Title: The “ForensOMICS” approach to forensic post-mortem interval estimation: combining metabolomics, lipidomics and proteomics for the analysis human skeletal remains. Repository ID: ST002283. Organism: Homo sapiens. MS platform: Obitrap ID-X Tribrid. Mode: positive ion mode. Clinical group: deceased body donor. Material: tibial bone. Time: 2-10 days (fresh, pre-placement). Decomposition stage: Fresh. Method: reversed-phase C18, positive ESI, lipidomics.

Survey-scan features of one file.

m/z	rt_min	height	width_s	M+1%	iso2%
583.0772	6.82	8.0e5	10	-	-
586.4396	6.83	1.2e6	5	-	-
975.7152	6.83	7.4e5	16	-	-
510.0342	6.83	7.1e5	5	-	-
878.7091	6.84	1.3e6	10	74	-
888.6934	6.84	1.2e6	13	76	-
631.4971	6.84	1.1e6	6	42	-
1020.8105	6.84	6.8e5	13	-	-
652.4509	6.84	6.7e5	5	-	-
803.6015	6.85	1.6e6	10	50	-
945.7442	6.85	1.3e6	29	-	-
915.6918	6.85	8.2e5	18	-	-
621.3942	6.85	7.0e5	6	-	-
705.5169	6.85	6.7e5	8	-	-
995.8318	6.85	6.6e5	8	-	-
491.8772	6.87	9.6e5	27	-	-
598.0869	6.88	9.5e5	8	-	-
593.0895	6.88	9.0e5	42	-	-
536.5049	6.89	3.7e6	5	41	-
518.4943	6.89	2.9e6	5	35	-
720.5551	6.89	1.8e6	6	39	-
558.4864	6.89	6.9e5	5	-	-
698.5576	6.90	1.1e6	7	-	-
963.6903	6.90	6.9e5	28	-	-
944.7216	6.93	6.8e5	7	-	-
612.4279	6.94	8.0e5	14	-	-
766.5769	6.97	9.0e5	4	-	-
739.5746	6.97	7.3e5	4	-	-
666.1326	6.98	8.5e5	11	-	-
1038.7767	6.98	7.1e5	8	-	-
668.9849	6.98	6.9e5	39	-	-
782.6513	6.99	3.4e6	7	47	-
810.6820	6.99	3.4e6	9	54	-
535.4013	6.99	3.3e6	37	-	-
746.5663	6.99	2.7e6	10	33	-
594.4463	6.99	2.3e6	28	38	-
513.3883	6.99	2.2e6	43	-	-
592.4206	6.99	2.0e6	13	-	-
756.5359	6.99	1.7e6	59	-	-
539.0509	6.99	1.6e6	3	-	-
519.0437	6.99	1.6e6	3	-	-
483.3776	6.99	1.5e6	39	-	-
771.0527	6.99	1.5e6	5	-	-
580.4306	6.99	1.3e6	3	-	-
684.5633	6.99	1.3e6	9	-	-
636.7815	6.99	1.3e6	16	-	-
549.0634	6.99	1.2e6	11	-	-
635.5259	6.99	1.1e6	5	-	-
581.7040	6.99	9.8e5	7	-	-
452.3960	6.99	9.6e5	10	-	-
524.7099	6.99	8.8e5	23	-	-
837.0918	6.99	8.4e5	3	-	-
713.0114	6.99	8.4e5	3	-	-
656.5324	6.99	7.7e5	22	-	-
820.6675	6.99	6.9e5	18	-	-
607.0960	7.00	1.5e6	16	108	-
787.6065	7.00	1.2e6	10	-	-
563.7383	7.00	1.2e6	15	-	-
999.2902	7.00	1.1e6	4	73	44
998.2898	7.00	1.1e6	4	-	-
509.7001	7.00	7.1e5	11	-	-
757.0370	7.00	6.6e5	10	-	-
583.4115	7.03	1.0e6	23	-	-
554.3942	7.03	8.1e5	8	-	-
808.6668	7.04	4.1e6	13	61	-
549.9187	7.04	3.8e6	39	-	-
836.6978	7.04	3.3e6	9	-	-
505.3912	7.04	2.9e6	77	58	-
563.0697	7.04	2.2e6	37	88	-
646.4701	7.04	2.2e6	28	-	-
535.9030	7.04	1.9e6	18	39	-
491.3755	7.04	1.8e6	26	-	-
727.0266	7.04	1.8e6	9	-	-
683.0002	7.04	1.5e6	12	-	-
524.3755	7.04	1.4e6	4	-	-
553.7261	7.04	1.4e6	5	-	-
496.4224	7.04	1.1e6	8	-	-
483.8798	7.04	1.1e6	8	-	-
708.5123	7.04	1.0e6	6	-	-
469.3621	7.04	9.1e5	6	-	-
584.4743	7.04	8.7e5	40	-	-
508.3270	7.04	8.0e5	15	-	-
709.9483	7.04	7.8e5	11	-	-
690.9979	7.04	7.5e5	29	-	-
652.5525	7.04	7.5e5	9	-	-
510.4375	7.04	7.2e5	7	-	-
552.3527	7.04	7.1e5	23	70	-
621.3940	7.04	7.1e5	10	-	-
523.0025	7.04	6.9e5	12	-	-
408.3698	7.04	6.7e5	33	-	-
557.4142	7.05	3.5e6	82	70	-
577.7452	7.05	2.2e6	40	-	-
602.4437	7.05	1.5e6	28	-	-
519.3781	7.05	1.2e6	30	-	-
651.1228	7.05	9.9e5	6	-	-
665.7978	7.05	8.5e5	11	-	-
422.3855	7.05	8.3e5	9	-	-
646.9718	7.05	7.8e5	3	-	-
753.9743	7.05	7.4e5	4	-	-
527.4039	7.06	3.9e6	91	64	-
572.4332	7.06	2.0e6	10	-	-
834.6832	7.06	1.6e6	12	-	-
665.4208	7.06	8.3e5	21	-	-
564.0724	7.06	7.1e5	10	-	-
624.9585	7.06	6.8e5	18	-	-
592.7552	7.07	1.9e6	15	-	-
837.7013	7.07	1.8e6	8	-	-
813.6223	7.07	1.0e6	10	69	-
775.9870	7.07	7.1e5	8	-	-
509.7005	7.07	7.0e5	3	-	-
976.8142	7.08	9.0e5	11	-	-
548.3945	7.10	2.0e6	15	-	-
957.7008	7.11	1.6e6	30	-	-
781.6389	7.11	1.3e6	15	-	-
985.7330	7.13	2.2e6	7	36	-
1030.7925	7.13	8.2e5	42	-	-
1010.7470	7.13	8.1e5	18	-	-
999.7111	7.13	7.4e5	5	-	-
768.5937	7.14	2.2e6	7	60	-
812.6606	7.14	2.2e6	7	65	-
928.7387	7.14	1.6e6	6	65	-
1005.7787	7.14	1.4e6	15	-	-
987.7529	7.14	1.3e6	7	-	-
840.6543	7.14	1.2e6	10	-	-
869.7247	7.14	1.2e6	12	-	-
718.5753	7.14	1.0e6	8	-	-
752.6035	7.14	9.4e5	19	-	-
848.6615	7.14	9.2e5	7	-	-
944.7215	7.14	9.1e5	5	-	-
756.5993	7.14	8.5e5	8	-	-
496.3860	7.14	8.0e5	25	-	-
828.6524	7.14	7.9e5	8	69	-
845.6484	7.14	7.7e5	6	-	-
996.7698	7.15	4.3e6	7	55	-
882.7027	7.15	4.2e6	7	59	-
956.7741	7.15	4.2e6	7	45	15
969.7385	7.15	4.1e6	10	98	-
968.7334	7.15	3.6e6	8	-	-
1080.7988	7.15	3.4e6	15	-	-
913.6744	7.15	3.4e6	8	51	-
1012.8021	7.15	3.4e6	7	73	32
976.7447	7.15	3.1e6	5	68	-
950.7279	7.15	2.9e6	7	-	-
1006.7914	7.15	2.8e6	20	63	-
806.6517	7.15	2.8e6	6	50	-
823.6489	7.15	2.8e6	6	-	-
784.6299	7.15	2.6e6	7	69	-
895.7407	7.15	2.5e6	8	-	-
864.6924	7.15	2.5e6	11	59	-
1038.8183	7.15	2.4e6	9	67	-
958.7343	7.15	2.3e6	5	-	-
770.6144	7.15	2.2e6	9	-	-
838.6764	7.15	2.2e6	11	64	-
906.7023	7.15	2.2e6	8	55	-
959.7197	7.15	2.1e6	7	-	-
1096.7940	7.15	2.1e6	5	-	-
1008.8061	7.15	2.0e6	36	69	-
724.5730	7.15	2.0e6	7	40	-
782.6146	7.15	2.0e6	10	60	-
780.6358	7.15	2.0e6	19	-	-
794.6122	7.15	1.9e6	7	55	-
808.6296	7.15	1.9e6	9	-	-
983.7167	7.15	1.8e6	10	56	-
827.6803	7.15	1.8e6	23	-	-
885.7191	7.15	1.7e6	7	64	-
1001.7284	7.15	1.6e6	4	-	-
856.6858	7.15	1.6e6	6	63	-
880.6873	7.15	1.5e6	8	-	-
1022.7858	7.15	1.5e6	10	65	-
1002.7607	7.15	1.4e6	13	67	-
1018.7580	7.15	1.3e6	8	-	-
924.7090	7.15	1.2e6	7	-	-
826.6393	7.15	1.2e6	10	62	-
842.6701	7.15	1.2e6	6	59	-
708.5780	7.15	1.1e6	7	-	-
834.6131	7.15	1.1e6	17	-	-
854.7068	7.15	1.1e6	8	-	-
1024.7993	7.15	1.1e6	7	80	-
800.6549	7.15	1.0e6	4	-	-
1017.7560	7.15	1.0e6	14	-	-
942.7448	7.15	9.4e5	8	-	-
1011.7512	7.15	9.2e5	5	-	-
835.6862	7.15	9.1e5	23	-	-
854.6688	7.15	9.1e5	15	81	-
975.7154	7.15	8.6e5	6	-	-
833.6385	7.15	8.2e5	25	-	-
974.7274	7.15	8.1e5	3	-	-
596.5108	7.15	7.9e5	19	-	-
806.6143	7.15	7.7e5	9	-	-
901.7114	7.15	7.7e5	19	-	-
513.4203	7.15	7.6e5	24	-	-
792.6365	7.15	6.9e5	11	-	-
675.4809	7.15	6.9e5	6	-	-
888.6937	7.15	6.9e5	6	-	-
801.5853	7.15	6.5e5	12	-	-
1124.8249	7.16	3.9e6	5	-	-
994.7541	7.16	3.6e6	7	61	-
1168.8509	7.16	3.5e6	7	71	27
633.5076	7.16	2.9e6	5	43	-
742.5759	7.16	2.7e6	6	55	-
369.3529	7.16	1.9e6	5	-	-
1184.8463	7.16	1.8e6	5	-	-
670.5264	7.16	1.5e6	6	45	-
677.5337	7.16	1.4e6	4	46	-
887.6596	7.16	1.4e6	6	-	-
1009.7417	7.16	1.3e6	15	-	-
811.6488	7.16	1.3e6	11	-	-
672.5786	7.16	1.2e6	6	46	-
523.3768	7.16	1.1e6	3	-	-
750.5889	7.16	1.1e6	5	-	-
687.9353	7.16	1.1e6	3	-	-
703.5409	7.16	1.0e6	15	-	-
871.6643	7.16	9.4e5	8	-	-
1082.8045	7.16	8.9e5	9	-	-
831.6325	7.16	8.8e5	3	-	-
797.4990	7.16	8.5e5	26	-	-
611.4652	7.16	8.3e5	3	-	-
601.4720	7.16	8.1e5	19	-	-
584.4379	7.16	7.9e5	26	-	-
898.6871	7.16	7.7e5	26	-	-
803.6009	7.16	7.6e5	22	80	-
787.5700	7.16	7.1e5	7	-	-
1032.8060	7.16	7.0e5	16	-	-
672.4908	7.16	7.0e5	40	-	-
831.5961	7.16	6.9e5	3	-	-
840.6920	7.17	2.1e6	9	73	-
942.7096	7.17	1.7e6	27	-	-
820.6307	7.17	1.1e6	8	-	-
1020.7692	7.17	9.3e5	8	78	-
836.6606	7.17	2.2e6	11	61	-
1000.8010	7.17	1.3e6	9	52	-
868.7195	7.17	1.3e6	12	-	-
809.6330	7.17	1.0e6	9	-	-
834.6456	7.17	9.0e5	10	-	-
810.6456	7.18	2.2e6	16	-	-
940.6949	7.18	1.9e6	13	-	-
643.4074	7.18	9.0e5	17	-	-
734.5951	7.18	8.1e5	6	-	-
939.6903	7.21	3.0e6	18	-	-
1040.8311	7.21	1.8e6	11	-	-
1066.8497	7.22	1.4e6	12	67	-
696.5420	7.22	1.2e6	7	45	-
700.5587	7.22	9.7e5	17	-	-
709.9483	7.22	9.7e5	13	-	-
668.9851	7.22	7.7e5	21	-	-
731.9616	7.22	7.6e5	17	-	-
951.8056	7.22	7.3e5	5	-	-
822.6834	7.22	7.1e5	5	-	-
909.6233	7.22	7.1e5	12	120	-
656.5832	7.23	4.2e6	7	46	-
554.3944	7.23	8.1e5	7	-	-
422.3855	7.23	6.8e5	17	-	-
651.1226	7.24	1.3e6	10	-	-
852.6550	7.24	1.2e6	14	-	-
990.1802	7.24	7.8e5	6	-	-
924.6425	7.24	7.7e5	16	-	-
819.5113	7.24	7.4e5	20	-	-
646.9713	7.24	7.2e5	4	-	-
509.7002	7.24	7.2e5	10	-	-
859.1047	7.24	7.1e5	7	-	-
1043.7732	7.25	7.3e5	21	-	-
524.5050	7.27	2.4e6	6	39	-
778.6206	7.28	7.0e5	21	-	-
506.4943	7.29	2.1e6	6	40	-
550.4201	7.29	1.4e6	9	-	-
616.9608	7.29	1.0e6	30	-	-
853.6577	7.29	9.0e5	13	-	-
656.5322	7.29	8.9e5	27	-	-
757.0372	7.29	7.9e5	32	-	-
552.3531	7.29	7.1e5	9	-	-
786.6441	7.30	8.9e5	17	-	-
862.2518	7.30	7.2e5	5	-	-
834.2211	7.30	2.5e6	9	-	-
836.2199	7.30	1.9e6	7	52	-
659.5182	7.30	1.4e6	21	40	-
491.8772	7.30	8.6e5	52	-	-
720.6111	7.30	7.7e5	5	-	-
863.2522	7.30	6.9e5	5	84	-
744.5904	7.32	3.4e6	6	57	15
628.5006	7.32	9.0e5	42	-	-
798.6824	7.32	7.1e5	5	-	-
835.2218	7.33	2.0e6	9	-	-
719.6078	7.33	1.3e6	5	-	-
770.6514	7.33	1.2e6	8	40	-
771.6138	7.33	9.9e5	5	-	-
878.6716	7.33	8.6e5	8	50	-
537.6777	7.33	8.2e5	22	-	-
637.5414	7.33	7.4e5	12	-	-
837.0914	7.33	7.0e5	13	-	-
569.0702	7.35	6.5e5	4	-	-
548.7290	7.38	1.8e6	11	-	-
756.5511	7.38	1.6e6	5	59	-
524.7098	7.38	9.5e5	17	-	-
607.7650	7.38	9.5e5	16	-	-
1001.7596	7.38	6.7e5	18	-	-
554.0603	7.38	1.5e6	4	-	-
968.1679	7.38	8.7e5	13	-	-
598.0870	7.38	8.3e5	15	-	-
690.9976	7.38	7.6e5	8	-	-
1017.7563	7.38	6.8e5	5	-	-
753.9748	7.39	8.0e5	15	-	-
538.5207	7.40	2.1e6	5	34	-
796.6676	7.40	1.8e6	12	57	-
996.8089	7.40	1.8e6	18	-	-
666.1327	7.40	8.6e5	19	-	-
557.4455	7.40	8.0e5	48	-	-
824.6972	7.40	6.7e5	9	-	-
965.7096	7.41	2.5e6	22	70	-
1027.7776	7.41	9.8e5	22	-	-
854.7057	7.41	9.3e5	12	-	-
929.7436	7.41	7.9e5	32	-	-
924.6425	7.41	7.8e5	8	-	-
523.0024	7.41	6.5e5	11	-	-
782.5683	7.43	3.8e6	6	49	14
753.5898	7.43	3.0e6	5	48	-
775.2549	7.43	7.6e5	3	76	-
829.6173	7.44	7.6e5	11	-	-
774.2544	7.45	9.4e5	5	-	-
568.7358	7.46	9.6e5	90	-	-
810.6019	7.47	3.6e6	5	59	-
622.1060	7.47	1.3e6	13	-	-
549.0633	7.47	9.4e5	81	-	-
713.0111	7.47	7.5e5	29	-	-
612.7622	7.47	6.8e5	14	-	-
909.6247	7.47	6.6e5	5	-	-
923.6948	7.48	2.3e6	25	-	-
539.3852	7.48	1.1e6	25	-	-
1051.8584	7.48	1.1e6	18	-	-
997.8124	7.48	1.0e6	11	-	-
665.4213	7.48	9.0e5	37	-	-
764.6035	7.49	8.9e5	12	-	-
665.7981	7.49	7.3e5	14	-	-
594.9479	7.49	6.5e5	16	-	-
1022.8235	7.50	2.6e6	17	63	-
622.4408	7.50	9.6e5	43	-	-
708.5782	7.50	9.4e5	10	-	-
985.8122	7.50	6.6e5	16	-	-
826.6388	7.51	7.9e5	11	-	-
584.4379	7.51	7.5e5	26	-	-
793.6384	7.51	7.1e5	20	-	-
1028.7811	7.51	7.0e5	22	-	-
607.7651	7.52	8.0e5	28	-	-
878.6711	7.52	7.6e5	4	-	-
945.6528	7.53	1.3e6	10	-	-
848.6984	7.53	7.7e5	11	-	-
1050.8544	7.54	1.2e6	26	-	-
524.7096	7.54	1.0e6	7	-	-
523.0022	7.54	7.4e5	17	60	-
783.6389	7.55	2.1e6	6	-	-
999.7921	7.55	7.6e5	4	-	-
731.9617	7.55	7.2e5	10	-	-
637.1156	7.55	9.4e5	7	-	-
900.7302	7.55	7.5e5	4	-	-
971.7600	7.58	2.0e6	25	-	-
700.5721	7.58	1.9e6	4	45	-
970.7672	7.58	1.9e6	18	-	-
712.5733	7.58	1.2e6	6	-	-
860.6668	7.59	3.8e6	20	-	-
890.7086	7.59	3.5e6	21	69	-
1169.8548	7.59	2.5e6	5	32	-
1140.8205	7.59	2.2e6	6	77	-
876.6618	7.59	2.1e6	33	57	-
921.6856	7.59	1.9e6	18	38	-
994.8246	7.59	1.5e6	23	-	-
615.4877	7.59	1.5e6	3	-	-
924.1414	7.59	1.4e6	15	62	-
636.4472	7.59	1.4e6	9	-	-
768.6348	7.59	1.3e6	17	38	-
849.6999	7.59	1.0e6	27	-	-
668.9853	7.59	9.0e5	17	-	-
795.6541	7.59	8.9e5	27	-	-
628.4645	7.59	8.9e5	32	-	-
1126.8319	7.59	8.8e5	9	-	-
834.6137	7.59	8.6e5	24	-	-
895.6643	7.59	7.8e5	20	-	-
563.4678	7.59	7.5e5	4	-	-
767.6228	7.59	7.4e5	20	-	-
819.6544	7.59	7.3e5	10	-	-
601.4721	7.59	6.8e5	19	-	-
771.6167	7.59	6.8e5	6	-	-
1043.8515	7.59	6.7e5	12	-	-
612.4278	7.60	1.2e6	5	61	-
469.3622	7.60	9.8e5	38	-	-
790.6210	7.60	9.4e5	9	-	-
483.8796	7.60	9.2e5	30	-	-
809.6556	7.61	1.1e6	5	-	-
727.5923	7.62	1.9e6	6	-	-
808.5839	7.63	7.0e5	6	-	-
646.9719	7.63	6.6e5	17	-	-
748.5830	7.65	1.1e6	5	44	-
884.7182	7.66	2.6e6	21	-	-
850.6773	7.66	2.3e6	21	-	-
808.6301	7.66	2.1e6	21	-	-
782.6141	7.66	1.7e6	7	-	-
794.6511	7.66	1.6e6	21	-	-
738.5891	7.66	1.4e6	11	48	-
888.6929	7.66	1.2e6	11	44	-
1072.3086	7.66	1.2e6	4	69	81
852.6544	7.66	1.1e6	24	-	-
780.5994	7.66	1.1e6	12	-	-
